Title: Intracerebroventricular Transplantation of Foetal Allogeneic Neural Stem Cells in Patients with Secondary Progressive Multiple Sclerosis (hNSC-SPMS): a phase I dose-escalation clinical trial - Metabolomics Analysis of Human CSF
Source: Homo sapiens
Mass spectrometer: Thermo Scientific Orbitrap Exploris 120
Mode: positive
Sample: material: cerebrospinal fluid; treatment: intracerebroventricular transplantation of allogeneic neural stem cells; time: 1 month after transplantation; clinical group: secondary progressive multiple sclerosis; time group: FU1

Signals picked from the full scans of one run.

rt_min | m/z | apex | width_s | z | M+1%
0.69 | 74.0601 | 1.3e7 | 1 | - | -
0.69 | 136.0482 | 5.2e6 | 1 | - | -
0.69 | 154.0587 | 2.3e6 | 1 | - | -
0.69 | 181.0083 | 1.8e6 | 1 | - | -
0.69 | 249.1070 | 1.3e6 | 1 | - | -
0.70 | 121.0721 | 5.8e6 | 1 | - | -
0.70 | 116.0707 | 1.3e6 | 1 | - | -
0.70 | 144.1019 | 1.3e6 | 1 | - | -
0.71 | 204.1229 | 8.2e7 | 1 | 1 | 10
0.71 | 215.0161 | 4.2e7 | 1 | 1 | 7
0.71 | 132.1019 | 2.7e7 | 1 | 1 | 6
0.71 | 118.0864 | 2.5e7 | 1 | 1 | 5
0.71 | 169.0355 | 1.7e7 | 1 | 1 | 5
0.71 | 236.9980 | 1.5e7 | 1 | 1 | 6
0.71 | 229.1545 | 7.6e6 | 1 | 1 | 11
0.71 | 182.0811 | 6.8e6 | 1 | 1 | 8
0.71 | 327.0798 | 4.2e6 | 1 | - | -
0.71 | 130.0500 | 4.0e6 | 1 | 1 | 6
0.71 | 160.1331 | 3.9e6 | 1 | 1 | 9
0.71 | 241.1545 | 3.5e6 | 1 | - | -
0.71 | 305.0978 | 2.7e6 | 1 | - | -
0.71 | 203.1390 | 2.6e6 | 1 | - | -
0.71 | 144.9821 | 2.4e6 | 1 | - | -
0.71 | 218.1385 | 2.3e6 | 1 | - | -
0.71 | 150.0583 | 2.3e6 | 1 | - | -
0.71 | 258.9800 | 1.6e6 | 1 | - | -
0.71 | 247.0424 | 1.5e6 | 2 | 1 | 8
0.71 | 262.1284 | 1.5e6 | 1 | - | -
0.71 | 165.0546 | 1.3e6 | 1 | - | -
0.71 | 261.0580 | 1.2e6 | 1 | 1 | 9
0.71 | 146.9803 | 1.2e6 | 1 | - | -
0.71 | 230.1862 | 1.1e6 | 1 | - | -
0.71 | 232.1542 | 1.1e6 | 1 | - | -
0.71 | 158.1175 | 9.9e5 | 1 | - | -
0.71 | 166.0862 | 8.5e6 | 1 | 1 | 8
0.71 | 86.0965 | 3.3e6 | 1 | - | -
0.71 | 173.0784 | 3.0e6 | 1 | 1 | 5
0.71 | 72.0807 | 2.7e6 | 1 | - | -
0.71 | 439.0435 | 1.0e6 | 1 | - | -
0.71 | 217.1046 | 1.1e7 | 2 | 1 | 8
0.71 | 74.0964 | 3.0e6 | 2 | - | -
0.71 | 425.2146 | 1.4e6 | 2 | 1 | 22
0.72 | 80.9479 | 1.9e6 | 2 | - | -
0.72 | 195.1227 | 1.6e6 | 2 | 1 | 8
0.73 | 261.1308 | 1.7e6 | 2 | 1 | 12
0.79 | 172.9563 | 3.0e6 | 9 | 1 | 4
0.85 | 172.9769 | 1.0e6 | 5 | - | -
0.86 | 99.5126 | 1.3e6 | 2 | - | -
0.88 | 204.1230 | 1.8e6 | 2 | 1 | 9
0.89 | 169.0356 | 7.5e6 | 1 | 1 | 6
0.90 | 150.0583 | 3.2e6 | 1 | 1 | 5
0.90 | 215.0161 | 3.9e7 | 1 | 1 | 7
0.90 | 287.9801 | 1.1e7 | 2 | 1 | 8
0.90 | 438.9806 | 8.4e6 | 1 | 1 | 13
0.90 | 210.0608 | 3.9e6 | 1 | 1 | 6
0.90 | 437.9729 | 1.7e6 | 1 | - | -
0.90 | 129.0184 | 1.7e6 | 1 | - | -
0.90 | 153.0407 | 1.1e6 | 1 | 1 | 11
0.90 | 175.0237 | 1.0e6 | 1 | 1 | 6
0.90 | 147.0288 | 9.9e5 | 1 | - | -
0.91 | 130.0500 | 3.1e6 | 1 | 1 | 6
0.91 | 74.0965 | 2.7e6 | 55 | - | -
0.91 | 331.2844 | 1.5e6 | 66 | 1 | 22
0.91 | 242.9825 | 1.1e6 | 5 | 1 | 9
0.91 | 182.0811 | 8.7e6 | 2 | 1 | 9
0.91 | 165.0546 | 1.7e6 | 1 | 1 | 8
0.92 | 371.1013 | 1.7e6 | 68 | - | -
0.94 | 305.0980 | 1.1e6 | 5 | 1 | 11
0.99 | 132.1020 | 1.4e7 | 8 | 1 | 0
0.99 | 86.0966 | 1.9e6 | 8 | 1 | 4
1.04 | 197.9848 | 2.2e6 | 5 | 1 | 6
1.12 | 99.5126 | 1.5e6 | 1 | - | -
1.15 | 99.5126 | 1.6e6 | 1 | - | -
1.34 | 77.9988 | 1.1e6 | 51 | - | -
1.39 | 87.0042 | 1.6e6 | 51 | - | -
1.46 | 166.0863 | 6.0e6 | 14 | 1 | 10
1.52 | 159.9692 | 1.6e6 | 58 | - | -
1.57 | 99.5126 | 1.7e6 | 1 | - | -
1.61 | 99.5126 | 1.7e6 | 1 | - | -
1.63 | 158.9613 | 1.6e6 | 42 | - | -
1.63 | 99.5124 | 1.9e6 | 10 | - | -
1.72 | 217.1046 | 2.4e6 | 2 | 1 | 9
1.72 | 195.1227 | 1.3e6 | 2 | 1 | 9
1.73 | 384.1151 | 1.4e6 | 1 | 1 | 16
1.76 | 144.9822 | 5.1e7 | 22 | 1 | 4
1.76 | 121.9663 | 4.4e6 | 4 | 1 | 3
1.76 | 103.9555 | 1.4e6 | 4 | - | -
1.77 | 185.1284 | 4.7e6 | 1 | 1 | 9
1.77 | 207.1104 | 2.2e6 | 1 | 1 | 10
1.77 | 239.1489 | 1.4e7 | 1 | 1 | 11
1.77 | 261.1309 | 1.3e7 | 1 | 1 | 10
1.77 | 284.2068 | 4.1e6 | 1 | 1 | 12
1.77 | 256.1755 | 2.7e6 | 1 | 1 | 8
1.78 | 205.0972 | 2.2e7 | 1 | 1 | 11
1.78 | 188.0706 | 1.8e7 | 1 | 1 | 11
1.78 | 99.5126 | 1.5e6 | 2 | - | -
1.78 | 181.0720 | 3.7e7 | 1 | 1 | 7
1.79 | 305.1572 | 4.3e6 | 1 | 1 | 13
1.79 | 300.2018 | 4.2e6 | 1 | 1 | 16
1.79 | 283.1752 | 3.5e6 | 1 | 1 | 10
1.79 | 95.0606 | 2.4e6 | 2 | - | -
1.79 | 193.0948 | 9.3e7 | 1 | 1 | 8
1.79 | 171.1128 | 5.0e7 | 1 | 1 | 9
1.79 | 154.0863 | 4.0e7 | 1 | 1 | 9
1.79 | 126.0915 | 3.0e7 | 1 | 1 | 8
1.79 | 198.0724 | 2.3e7 | 1 | 2 | 17
1.79 | 142.5384 | 1.5e7 | 1 | - | -
1.79 | 154.0464 | 1.3e7 | 2 | 2 | 11
1.79 | 283.1253 | 6.9e6 | 1 | 2 | 26
1.79 | 133.5330 | 4.9e6 | 2 | - | -
1.79 | 271.0377 | 4.8e6 | 1 | 1 | 10
1.79 | 363.2005 | 3.9e6 | 1 | 1 | 19
1.79 | 197.0748 | 1.7e6 | 1 | - | -
1.79 | 143.0400 | 1.5e6 | 1 | - | -
1.79 | 441.1434 | 1.4e6 | 1 | - | -
1.79 | 199.0726 | 1.2e6 | 1 | - | -
1.79 | 155.0465 | 1.0e6 | 1 | 2 | 13
1.79 | 209.0687 | 1.0e6 | 2 | - | -
1.79 | 141.5407 | 9.7e5 | 1 | - | -
1.80 | 152.0707 | 7.6e6 | 1 | 1 | 8
1.80 | 344.2280 | 3.5e6 | 1 | 1 | 16
1.80 | 349.1834 | 2.0e6 | 1 | - | -
1.80 | 188.5514 | 1.2e6 | 1 | 2 | 12
1.80 | 327.2015 | 1.0e6 | 1 | - | -
1.80 | 246.1700 | 1.4e6 | 1 | - | -
1.80 | 231.1203 | 2.1e6 | 1 | - | -
1.80 | 388.2542 | 1.9e6 | 1 | - | -
1.80 | 209.1384 | 1.7e6 | 1 | - | -
1.81 | 130.1592 | 3.5e6 | 2 | 1 | 9
1.81 | 245.0996 | 1.1e6 | 1 | - | -
1.82 | 275.1466 | 1.6e6 | 1 | - | -
1.82 | 253.1646 | 1.3e6 | 2 | - | -
1.82 | 241.2037 | 2.3e6 | 1 | - | -
1.82 | 265.1184 | 1.2e6 | 1 | - | -
1.83 | 195.0876 | 6.5e7 | 1 | 1 | 8
1.83 | 229.1047 | 2.2e6 | 1 | - | -
1.83 | 737.7318 | 1.6e6 | 1 | - | -
1.83 | 114.0915 | 1.3e6 | 1 | - | -
1.83 | 737.6206 | 1.3e6 | 1 | - | -
1.83 | 289.1259 | 1.1e6 | 1 | - | -
1.83 | 829.6971 | 1.1e6 | 1 | - | -
1.83 | 423.2750 | 1.5e6 | 1 | - | -
1.83 | 197.1284 | 1.1e6 | 2 | - | -
1.83 | 829.8222 | 1.0e6 | 1 | - | -
1.84 | 180.0995 | 3.9e6 | 1 | - | -
1.84 | 202.0475 | 2.6e6 | 1 | - | -
1.84 | 172.0968 | 2.5e6 | 1 | - | -
1.84 | 163.0390 | 2.2e6 | 1 | - | -
1.84 | 158.1176 | 1.8e6 | 1 | - | -
1.84 | 215.1254 | 1.4e6 | 1 | - | -
1.84 | 170.1176 | 1.3e6 | 1 | - | -
1.84 | 245.1360 | 1.2e6 | 2 | - | -
1.84 | 156.1019 | 2.1e6 | 2 | - | -
1.84 | 180.1019 | 1.2e6 | 1 | - | -
1.85 | 273.1309 | 3.9e6 | 1 | - | -
1.86 | 171.0992 | 4.3e6 | 1 | 1 | 6
1.86 | 99.0138 | 2.6e6 | 58 | - | -
1.86 | 312.2018 | 1.8e6 | 1 | - | -
1.87 | 211.1441 | 3.5e6 | 1 | 1 | 13
1.87 | 88.5092 | 1.1e6 | 11 | - | -
1.88 | 403.2327 | 5.4e6 | 85 | - | -
1.88 | 97.5146 | 2.1e6 | 59 | - | -
1.88 | 118.5278 | 1.6e6 | 6 | - | -
1.89 | 172.1332 | 4.2e7 | 1 | 1 | 10
1.89 | 194.1151 | 3.7e7 | 2 | 1 | 9
1.89 | 98.5122 | 3.6e7 | 60 | - | -
1.89 | 89.5069 | 1.9e7 | 59 | - | -
1.89 | 155.1067 | 3.7e6 | 1 | 1 | 11
1.89 | 173.1172 | 3.0e6 | 1 | 1 | 8
1.89 | 154.5565 | 2.0e6 | 1 | 2 | 14
1.89 | 109.1014 | 1.8e6 | 1 | 1 | 9
1.89 | 272.0581 | 1.5e6 | 1 | - | -
1.89 | 143.0485 | 1.2e6 | 1 | - | -
1.89 | 113.9638 | 7.7e6 | 10 | 1 | 3
1.89 | 74.0964 | 2.2e6 | 6 | - | -
1.89 | 131.9744 | 1.6e6 | 9 | - | -
1.90 | 273.1673 | 4.0e6 | 1 | 1 | 13
1.90 | 118.5278 | 1.6e6 | 8 | - | -
1.90 | 251.1854 | 1.6e6 | 1 | 1 | 10
1.90 | 90.0085 | 1.2e6 | 12 | - | -
1.90 | 110.0202 | 3.8e7 | 12 | - | -
1.90 | 109.0226 | 2.4e6 | 12 | - | -
1.90 | 112.0181 | 1.4e6 | 11 | - | -
1.90 | 404.2361 | 1.3e6 | 85 | - | -
1.91 | 111.0204 | 3.2e6 | 9 | - | -
1.91 | 425.2148 | 1.6e6 | 22 | 1 | 26
1.91 | 283.1153 | 1.6e6 | 1 | - | -
1.91 | 208.1308 | 9.8e5 | 1 | - | -
1.91 | 154.9902 | 7.9e6 | 11 | 1 | 5
1.92 | 110.5218 | 3.2e6 | 12 | - | -
1.92 | 274.1050 | 1.7e6 | 1 | - | -
1.92 | 252.1231 | 1.6e6 | 1 | - | -
1.93 | 182.9851 | 1.2e7 | 6 | 1 | 5
1.93 | 141.9587 | 5.7e6 | 8 | 1 | 2
1.94 | 167.0554 | 6.2e6 | 1 | 1 | 4
1.94 | 149.0449 | 4.8e6 | 1 | 1 | 4
1.94 | 190.0714 | 3.2e6 | 1 | 1 | 6
1.94 | 186.1488 | 1.9e6 | 1 | 1 | 11
1.94 | 208.1308 | 1.7e6 | 1 | 1 | 9
1.95 | 331.2093 | 2.0e6 | 1 | 1 | 16
1.95 | 163.1329 | 1.3e6 | 1 | - | -
1.95 | 400.2657 | 1.2e6 | 8 | 1 | 11
1.96 | 185.1148 | 4.6e6 | 2 | 1 | 8
1.96 | 257.1360 | 1.4e6 | 1 | 1 | 12
1.96 | 220.1308 | 1.2e6 | 1 | - | -
1.96 | 406.7480 | 3.0e6 | 9 | 2 | 47
1.97 | 399.7640 | 2.5e6 | 8 | - | -
1.97 | 229.1410 | 1.9e6 | 1 | 1 | 12
1.97 | 207.1591 | 1.2e6 | 1 | - | -
1.97 | 114.0735 | 1.3e7 | 1 | 1 | 6
1.97 | 407.7565 | 1.5e6 | 8 | 2 | 44
1.97 | 420.7639 | 1.0e6 | 9 | - | -
1.98 | 418.7481 | 2.3e6 | 9 | - | -
1.98 | 233.0785 | 6.0e6 | 1 | 1 | 12
1.98 | 149.0597 | 1.2e6 | 1 | - | -
1.98 | 274.2741 | 3.4e6 | 1 | 1 | 18
1.99 | 216.1958 | 1.6e6 | 1 | - | -
1.99 | 112.0181 | 9.8e5 | 3 | - | -
1.99 | 200.1645 | 4.6e6 | 1 | 1 | 12
1.99 | 222.1465 | 2.9e6 | 1 | 1 | 11
1.99 | 419.2497 | 1.1e6 | 10 | 1 | 36
2.00 | 226.1802 | 3.7e6 | 1 | - | -
2.00 | 244.1908 | 3.2e6 | 1 | - | -
2.00 | 427.2669 | 1.7e6 | 2 | 1 | 28
2.00 | 266.1727 | 1.4e6 | 1 | - | -
2.02 | 703.5754 | 7.7e6 | 11 | 1 | 45
2.02 | 178.0993 | 4.4e6 | 1 | - | -
2.02 | 180.0964 | 1.6e6 | 1 | - | -
2.02 | 343.2858 | 3.1e6 | 9 | 2 | 44
2.02 | 315.1779 | 2.4e6 | 1 | 1 | 14
2.02 | 103.9555 | 9.8e5 | 2 | - | -
2.04 | 213.1097 | 3.8e6 | 2 | 1 | 9
2.05 | 760.5855 | 9.4e6 | 14 | 1 | 46
2.05 | 759.5734 | 8.8e6 | 16 | - | -
2.05 | 787.6048 | 2.8e6 | 14 | - | -
2.05 | 785.5896 | 2.1e6 | 14 | - | -
2.05 | 729.5913 | 1.1e6 | 12 | 1 | 45
2.05 | 214.1802 | 3.5e6 | 2 | 1 | 14
2.05 | 236.1621 | 1.7e6 | 1 | 1 | 13
2.06 | 295.2268 | 1.7e6 | 2 | 1 | 15
2.06 | 144.1384 | 1.6e6 | 1 | - | -
2.06 | 103.9555 | 1.0e6 | 3 | - | -
2.06 | 227.1642 | 9.9e5 | 1 | - | -
2.07 | 331.2480 | 3.4e6 | 1 | 1 | 16
2.07 | 353.2300 | 2.4e6 | 1 | 1 | 18
2.07 | 784.5858 | 4.8e6 | 14 | - | -
2.07 | 299.1102 | 4.8e6 | 1 | 1 | 13
2.07 | 277.1283 | 1.2e6 | 1 | - | -
2.07 | 762.5923 | 1.1e6 | 13 | 1 | 18
2.07 | 427.2669 | 1.0e6 | 1 | - | -
2.07 | 758.5699 | 1.9e7 | 16 | - | -
2.07 | 786.6014 | 5.7e6 | 16 | - | -
2.07 | 810.6018 | 1.9e6 | 17 | 1 | 57
2.10 | 261.1098 | 6.8e6 | 1 | 1 | 13
2.11 | 228.1958 | 1.4e7 | 1 | 1 | 14
2.11 | 250.1778 | 4.3e6 | 1 | 1 | 15
2.11 | 213.1461 | 2.2e6 | 1 | 1 | 9
2.12 | 782.5696 | 1.5e7 | 13 | 1 | 49
2.12 | 780.5520 | 1.0e7 | 1 | 1 | 43
2.12 | 182.9851 | 7.1e6 | 1 | 1 | 5
2.12 | 806.5699 | 6.5e6 | 14 | 1 | 53
2.12 | 804.5520 | 5.3e6 | 1 | 1 | 52
2.12 | 808.5847 | 4.6e6 | 9 | 1 | 50
2.12 | 141.9587 | 2.7e6 | 1 | - | -
2.12 | 828.5520 | 2.1e6 | 1 | 1 | 52
2.12 | 725.5575 | 2.0e6 | 1 | 1 | 38
2.12 | 732.5545 | 1.4e6 | 13 | 1 | 42
2.12 | 240.1958 | 1.1e6 | 1 | - | -
2.12 | 832.5843 | 1.1e6 | 1 | 1 | 49
2.12 | 445.1202 | 1.1e6 | 1 | 1 | 29
2.12 | 90.9768 | 9.9e5 | 1 | - | -
2.12 | 223.0636 | 6.9e7 | 1 | 1 | 5
2.12 | 224.0634 | 9.9e6 | 1 | 1 | 7
2.12 | 248.0589 | 1.5e6 | 1 | - | -
2.12 | 264.0902 | 1.1e6 | 1 | - | -
2.13 | 227.1254 | 1.4e6 | 1 | - | -
2.14 | 353.2300 | 2.9e6 | 1 | 1 | 17
2.14 | 331.2480 | 2.3e6 | 1 | 1 | 24
2.14 | 343.2858 | 1.1e6 | 6 | 2 | 47
2.15 | 192.1383 | 3.5e6 | 1 | - | -
2.15 | 98.5122 | 4.0e6 | 8 | - | -
2.16 | 225.1485 | 1.3e6 | 1 | - | -
2.17 | 110.0202 | 7.4e6 | 8 | - | -
2.18 | 158.1539 | 4.3e6 | 1 | 1 | 8
2.18 | 254.2115 | 1.4e6 | 1 | - | -
2.19 | 415.2115 | 5.5e7 | 1 | 1 | 27
2.19 | 432.2382 | 2.5e7 | 1 | 1 | 27
2.19 | 437.1935 | 2.5e7 | 1 | 1 | 26
2.19 | 460.2696 | 2.6e6 | 1 | 1 | 32
2.19 | 458.2540 | 1.5e6 | 1 | 1 | 27
2.19 | 281.1384 | 1.4e6 | 1 | - | -
2.19 | 255.5822 | 1.3e6 | 1 | 2 | 23
2.19 | 235.0690 | 1.1e6 | 1 | 2 | 18
2.19 | 355.0700 | 2.5e6 | 1 | - | -
2.19 | 413.0732 | 1.3e6 | 1 | 1 | 22
2.20 | 271.1880 | 1.6e6 | 1 | 1 | 11
2.21 | 172.1696 | 5.4e6 | 1 | 1 | 11
2.26 | 223.0636 | 4.3e6 | 1 | 1 | 6
2.26 | 297.0825 | 4.3e6 | 1 | - | -
2.26 | 182.9851 | 2.2e6 | 2 | 1 | 6
2.27 | 209.1536 | 1.7e6 | 1 | 1 | 14
2.30 | 447.0995 | 2.0e6 | 1 | 1 | 32
2.30 | 487.0921 | 3.5e6 | 1 | 1 | 33
2.31 | 482.1367 | 1.2e6 | 1 | 1 | 33
2.34 | 487.0921 | 1.9e6 | 1 | 1 | 30
2.34 | 447.0995 | 1.5e6 | 1 | 1 | 28
2.37 | 299.2193 | 2.2e6 | 1 | 1 | 15
2.37 | 145.9855 | 1.8e6 | 7 | - | -
2.37 | 103.9554 | 1.0e6 | 2 | - | -
2.38 | 200.2009 | 2.8e6 | 1 | 1 | 12
2.40 | 411.0938 | 1.5e7 | 1 | 1 | 32
2.40 | 389.1119 | 6.4e6 | 1 | 1 | 27
2.40 | 371.1013 | 5.9e6 | 1 | 1 | 24
2.40 | 297.0825 | 3.5e6 | 1 | 1 | 4
2.41 | 395.2769 | 2.5e6 | 1 | 1 | 22
2.43 | 707.1692 | 1.4e8 | 3 | 1 | 66
2.43 | 702.2140 | 1.3e8 | 3 | 1 | 68
2.43 | 667.1771 | 1.9e7 | 3 | 1 | 60
2.43 | 445.1202 | 6.7e6 | 3 | 1 | 30
2.43 | 429.0888 | 2.5e6 | 3 | 1 | 28
2.43 | 730.2457 | 2.1e6 | 3 | 1 | 63
2.43 | 651.1457 | 2.1e6 | 2 | 1 | 52
2.43 | 685.1875 | 1.4e6 | 3 | - | -
2.43 | 519.1391 | 1.2e6 | 2 | 1 | 32
2.44 | 223.0637 | 3.6e6 | 3 | 1 | 6
2.44 | 145.9855 | 1.6e6 | 4 | - | -
2.45 | 355.0700 | 2.2e6 | 3 | 1 | 20
2.45 | 561.1109 | 3.5e6 | 2 | 1 | 36
2.45 | 728.2297 | 1.5e6 | 2 | 1 | 75
2.45 | 556.1555 | 1.2e6 | 1 | 1 | 37
2.47 | 395.2769 | 3.6e6 | 1 | 1 | 19
2.47 | 313.2350 | 1.5e6 | 1 | 1 | 12
2.51 | 103.9555 | 1.9e6 | 3 | - | -
2.52 | 320.2561 | 2.0e6 | 1 | 1 | 19
2.54 | 121.9663 | 3.4e6 | 7 | - | -
2.56 | 144.9822 | 7.5e7 | 7 | 1 | 5
2.56 | 103.9555 | 2.2e6 | 3 | - | -
2.56 | 123.9645 | 2.0e6 | 7 | - | -
2.56 | 105.9536 | 1.0e6 | 6 | - | -
2.58 | 485.1126 | 3.4e8 | 1 | 1 | 44
2.58 | 463.1309 | 1.1e8 | 2 | 1 | 42
2.58 | 445.1202 | 9.4e7 | 1 | 1 | 40
2.58 | 480.1576 | 5.5e7 | 2 | 1 | 36
2.58 | 371.1014 | 2.8e7 | 2 | 1 | 21
2.58 | 297.0825 | 2.3e7 | 2 | 1 | 4
2.58 | 223.0637 | 2.2e7 | 2 | 1 | 6
2.58 | 167.0554 | 1.1e7 | 2 | 1 | 4
2.58 | 149.0449 | 6.0e6 | 1 | 1 | 3
2.58 | 489.1054 | 5.6e6 | 1 | 1 | 20
2.58 | 298.0819 | 4.0e6 | 1 | 1 | 10
2.58 | 781.5557 | 3.7e6 | 2 | - | -
2.58 | 190.0714 | 3.7e6 | 2 | 1 | 7
2.58 | 299.0618 | 3.5e6 | 2 | 1 | 3
2.58 | 553.1005 | 3.3e6 | 1 | 1 | 34
2.58 | 224.0634 | 3.1e6 | 2 | - | -
2.58 | 804.5519 | 2.8e6 | 2 | 1 | 46
2.58 | 429.0888 | 2.7e6 | 1 | 1 | 32
2.58 | 281.0511 | 2.3e6 | 2 | - | -
2.58 | 248.0589 | 1.7e6 | 2 | 1 | 9
2.58 | 355.0698 | 1.6e6 | 2 | 1 | 15
2.58 | 467.1242 | 1.6e6 | 2 | 1 | 20
2.58 | 449.1131 | 1.6e6 | 1 | 1 | 16
2.58 | 241.0743 | 1.4e6 | 2 | - | -
2.58 | 501.0868 | 1.4e6 | 2 | 1 | 23
2.58 | 832.5837 | 1.3e6 | 3 | - | -
2.58 | 507.0946 | 1.1e6 | 1 | 1 | 27
2.58 | 168.0551 | 1.1e6 | 2 | - | -
2.58 | 322.0778 | 1.0e6 | 2 | - | -
2.58 | 81.0448 | 6.5e6 | 1 | - | -
2.58 | 113.0711 | 4.1e6 | 1 | - | -
2.58 | 124.0871 | 4.0e6 | 2 | - | -
2.61 | 74.0964 | 2.1e6 | 14 | - | -
2.61 | 103.9555 | 2.0e6 | 2 | - | -
2.62 | 630.1748 | 3.2e6 | 1 | 1 | 48
2.63 | 121.9663 | 3.6e6 | 12 | 1 | 3
2.63 | 628.1952 | 2.9e6 | 2 | 1 | 54
2.63 | 633.1508 | 2.6e6 | 2 | 1 | 59
2.63 | 105.9537 | 1.0e6 | 2 | - | -
2.64 | 659.2880 | 1.5e6 | 1 | 1 | 36
2.64 | 654.3325 | 1.1e6 | 1 | 1 | 37
2.65 | 144.9822 | 7.9e7 | 12 | 1 | 4
2.65 | 103.9554 | 2.2e6 | 5 | 1 | 2
2.65 | 595.1373 | 1.5e6 | 2 | 1 | 44
2.66 | 635.1299 | 7.5e6 | 1 | 1 | 53
2.66 | 630.1745 | 5.1e6 | 1 | 1 | 54
2.66 | 473.3451 | 1.4e6 | 2 | 1 | 24
2.66 | 403.2327 | 1.3e6 | 8 | 1 | 21
2.68 | 429.3188 | 1.8e6 | 2 | 1 | 22
2.69 | 90.9768 | 2.6e6 | 2 | - | -
2.69 | 810.6020 | 1.5e6 | 14 | 1 | 51
2.69 | 385.2926 | 1.4e6 | 2 | 1 | 24
2.69 | 114.0735 | 1.2e6 | 1 | - | -
2.69 | 315.0931 | 1.7e6 | 1 | - | -
2.69 | 299.0618 | 1.4e6 | 1 | 1 | 4
2.69 | 336.1298 | 1.2e6 | 1 | - | -
2.70 | 575.1265 | 1.1e6 | 1 | 1 | 41
2.72 | 852.2306 | 1.2e6 | 3 | - | -
2.72 | 280.2636 | 7.3e6 | 1 | 1 | 20
2.73 | 103.9554 | 1.7e6 | 4 | - | -
2.75 | 336.3262 | 2.2e6 | 2 | 1 | 21
